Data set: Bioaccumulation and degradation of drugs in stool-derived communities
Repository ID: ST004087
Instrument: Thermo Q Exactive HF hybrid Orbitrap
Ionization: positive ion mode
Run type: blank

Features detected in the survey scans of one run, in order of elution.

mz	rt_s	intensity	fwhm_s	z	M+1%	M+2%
172.1696	213	3.4e4	5	-	-	-
91.0951	213	2.8e4	5	-	-	-
157.0851	214	6.2e4	14	-	-	-
223.1692	214	4.5e4	3	-	-	-
125.0599	214	3.6e4	3	-	-	-
235.1372	214	3.6e4	3	-	-	-
232.9613	214	3.4e4	6	-	-	-
275.9598	214	3.3e4	4	-	-	-
329.8774	214	6.0e4	7	-	-	-
163.1249	214	5.9e4	6	-	-	-
206.0893	214	5.1e4	8	-	-	-
289.9271	214	5.0e4	3	-	-	-
370.9033	214	3.3e4	4	-	-	-
245.0958	214	3.2e4	6	-	-	-
338.2173	214	2.9e4	4	-	-	-
269.2112	215	4.8e4	3	-	-	-
205.1434	215	3.5e4	2	-	-	-
92.0580	215	3.5e4	5	-	-	-
163.1412	215	6.3e4	6	-	-	-
759.2222	215	5.0e4	9	-	-	-
198.1961	215	4.6e4	4	-	-	-
187.0966	215	4.4e4	21	-	-	-
101.1158	215	4.3e4	9	-	-	-
386.8737	215	3.7e4	7	-	-	-
193.9738	215	3.6e4	3	-	-	-
225.1849	215	3.6e4	8	-	-	-
196.1863	215	3.2e4	3	-	-	-
302.9160	216	1.7e5	27	-	-	-
423.8639	216	5.1e4	7	-	-	-
95.0607	216	3.5e4	4	-	-	-
282.9106	216	3.2e4	3	-	-	-
62.0436	216	4.1e4	4	-	-	-
278.9078	216	4.0e4	13	-	-	-
141.9834	216	3.9e4	11	-	-	-
538.5391	217	1.7e5	8	-	-	-
113.0712	217	5.3e4	10	-	-	-
199.9881	217	4.7e4	2	-	-	-
559.5175	217	6.7e4	7	-	-	-
196.1555	217	6.5e4	13	-	-	-
294.2066	217	4.1e4	6	-	-	-
664.4573	218	7.5e4	10	-	-	-
372.3193	218	4.9e4	8	-	-	-
185.1177	218	4.7e4	3	-	-	-
241.1798	218	3.5e4	4	-	-	-
140.9618	218	3.4e4	3	-	-	-
364.1761	218	3.2e4	3	-	-	-
183.9836	218	5.2e4	3	-	-	-
270.9332	218	3.4e4	6	-	-	-
196.1263	218	3.3e4	3	-	-	-
206.0670	219	3.5e4	7	-	-	-
136.1123	219	3.2e4	9	-	-	-
680.4808	219	3.2e5	8	1	43	12
663.4539	219	1.4e5	8	-	-	-
146.1177	219	4.5e4	11	-	-	-
462.1468	219	3.9e4	10	-	-	-
227.1277	219	3.9e4	5	-	-	-
237.1122	219	3.7e4	6	-	-	-
210.1488	219	3.5e4	5	-	-	-
133.1012	219	3.0e4	3	-	-	-
685.4358	219	6.9e4	8	-	-	-
320.8842	219	5.3e4	15	-	-	-
432.2383	219	4.7e4	5	-	-	-
211.0617	219	3.7e4	8	-	-	-
163.1249	220	6.2e4	6	-	-	-
118.0689	220	5.2e4	6	-	-	-
214.1125	220	4.4e4	3	-	-	-
226.9752	220	3.8e4	4	-	-	-
150.1280	220	2.6e4	2	-	-	-
131.9743	220	4.0e4	5	-	-	-
151.0755	220	3.9e4	4	-	-	-
256.1545	220	3.7e4	3	-	-	-
145.9855	220	3.6e4	3	-	-	-
137.0001	221	3.0e4	4	-	-	-
139.0495	221	4.4e4	6	-	-	-
137.0653	221	3.4e4	5	-	-	-
118.0896	221	2.5e4	4	-	-	-
567.5735	222	4.1e4	6	-	-	-
231.1227	222	4.0e4	2	-	-	-
266.2328	222	3.1e4	6	-	-	-
225.1484	222	2.5e4	5	-	-	-
154.1227	222	3.8e4	3	-	-	-
330.9164	222	3.0e4	6	-	-	-
254.1395	222	2.9e4	4	-	-	-
130.0501	222	3.9e4	2	-	-	-
266.1600	222	3.8e4	16	-	-	-
277.9654	223	3.3e4	5	-	-	-
118.0687	223	3.4e4	3	-	-	-
214.1802	223	2.5e4	4	-	-	-
194.0811	224	2.6e4	5	-	-	-
121.0286	224	2.1e4	4	-	-	-
348.0288	224	3.1e4	3	-	-	-
184.0032	224	2.8e4	2	-	-	-
228.1231	224	3.3e4	3	-	-	-
433.3309	224	2.8e4	3	-	-	-
190.9670	224	2.8e4	3	-	-	-
246.1701	225	3.3e4	5	-	-	-
190.0499	225	3.2e4	3	-	-	-
154.9670	226	4.3e4	13	-	-	-
